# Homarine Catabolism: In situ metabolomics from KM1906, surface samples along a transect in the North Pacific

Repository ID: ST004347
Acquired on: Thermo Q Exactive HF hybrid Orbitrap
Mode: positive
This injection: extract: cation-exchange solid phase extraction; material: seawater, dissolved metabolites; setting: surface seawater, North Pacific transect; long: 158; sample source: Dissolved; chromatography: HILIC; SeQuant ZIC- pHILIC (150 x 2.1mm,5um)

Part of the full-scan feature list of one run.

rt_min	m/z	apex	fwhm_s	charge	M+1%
9.14	357.098	1.7e4	41	-	-
9.14	202.144	1.5e4	9	-	-
9.14	140.143	1.5e4	10	-	-
9.16	124.112	2.5e4	22	-	-
9.16	232.061	2.0e4	37	-	-
9.16	414.839	1.6e4	6	-	-
9.16	188.128	1.5e4	30	-	-
9.16	198.113	1.5e4	11	-	-
9.17	97.051	2.3e4	13	-	-
9.17	343.154	2.0e4	103	-	-
9.17	369.135	1.8e4	22	-	-
9.17	98.091	1.8e4	20	-	-
9.17	278.893	1.5e4	15	-	-
9.19	212.074	7.6e4	20	-	-
9.19	201.092	3.6e4	6	-	-
9.19	382.130	3.4e4	33	-	-
9.19	458.846	2.5e4	30	-	-
9.19	70.041	2.1e4	18	-	-
9.19	372.089	1.9e4	5	-	-
9.19	141.051	1.8e4	36	-	-
9.19	99.067	1.8e4	11	-	-
9.19	248.164	1.5e4	14	-	-
9.20	418.153	3.4e4	9	-	-
9.20	254.824	3.0e4	21	-	-
9.20	111.117	1.7e4	24	-	-
9.20	92.071	1.5e4	9	-	-
9.22	373.095	5.4e4	16	-	-
9.22	145.097	3.0e4	23	-	-
9.22	360.180	2.1e4	147	-	-
9.22	117.103	2.0e4	26	-	-
9.23	195.121	4.1e4	33	-	-
9.23	241.003	2.1e4	34	-	-
9.23	155.118	1.8e4	65	-	-
9.23	216.940	1.7e4	16	-	-
9.23	574.853	1.7e4	34	-	-
9.23	116.053	1.5e4	15	-	-
9.23	198.128	1.5e4	13	-	-
9.25	138.907	6.7e4	23	-	-
9.25	134.081	4.5e4	17	-	-
9.25	198.011	4.5e4	23	-	-
9.25	196.865	4.0e4	24	-	-
9.25	120.102	4.0e4	26	-	-
9.25	156.984	3.7e4	25	-	-
9.25	409.950	2.6e4	26	-	-
9.25	191.128	2.3e4	30	-	-
9.25	289.176	2.1e4	42	-	-
9.25	632.812	1.7e4	14	-	-
9.25	128.071	1.5e4	18	-	-
9.27	140.904	5.2e4	23	-	-
9.27	198.862	4.9e4	23	-	-
9.27	124.039	3.5e4	20	-	-
9.27	184.061	2.5e4	25	-	-
9.27	124.100	1.9e4	4	-	-
9.27	547.916	1.7e4	23	-	-
9.27	160.023	1.7e4	12	-	-
9.27	219.941	1.7e4	14	-	-
9.28	238.939	2.4e4	13	-	-
9.28	214.943	2.3e4	23	-	-
9.28	144.102	2.3e4	25	-	-
9.28	536.824	1.5e4	9	-	-
9.30	294.032	4.5e4	32	-	-
9.30	180.982	1.5e4	14	-	-
9.31	349.994	5.7e4	27	-	-
9.31	407.953	2.5e4	22	-	-
9.31	144.081	1.8e4	24	-	-
9.31	183.102	1.7e4	15	-	-
9.31	249.185	1.7e4	9	-	-
9.31	282.031	1.6e4	10	-	-
9.31	261.144	1.6e4	21	-	-
9.31	73.040	1.5e4	19	-	-
9.33	244.118	5.1e4	59	-	-
9.33	113.043	4.9e4	16	-	-
9.33	226.107	4.0e4	33	-	-
9.33	256.821	3.6e4	21	-	-
9.33	205.993	2.7e4	19	-	-
9.33	314.779	1.9e4	19	-	-
9.33	244.264	1.6e4	13	-	-
9.33	135.055	1.5e4	5	-	-
9.35	121.975	3.6e4	19	-	-
9.35	124.100	1.9e4	27	-	-
9.35	104.024	1.8e4	9	-	-
9.35	416.216	1.8e4	12	-	-
9.35	211.096	1.7e4	8	-	-
9.35	158.981	1.6e4	14	-	-
9.35	233.872	1.6e4	14	-	-
9.35	230.175	1.6e4	13	-	-
9.36	231.875	2.0e4	19	-	-
9.36	230.085	1.6e4	77	-	-
9.36	89.060	1.5e4	23	-	-
9.38	148.034	4.8e4	33	-	-
9.38	217.118	1.7e4	29	-	-
9.38	200.008	1.5e4	11	-	-
9.39	351.991	4.3e4	27	-	-
9.39	288.155	2.3e4	23	-	-
9.39	136.076	2.2e4	34	-	-
9.39	207.040	2.2e4	20	-	-
9.39	182.081	1.7e4	14	-	-
9.39	122.060	1.6e4	31	-	-
9.39	332.186	1.6e4	16	-	-
9.41	115.050	2.5e4	29	-	-
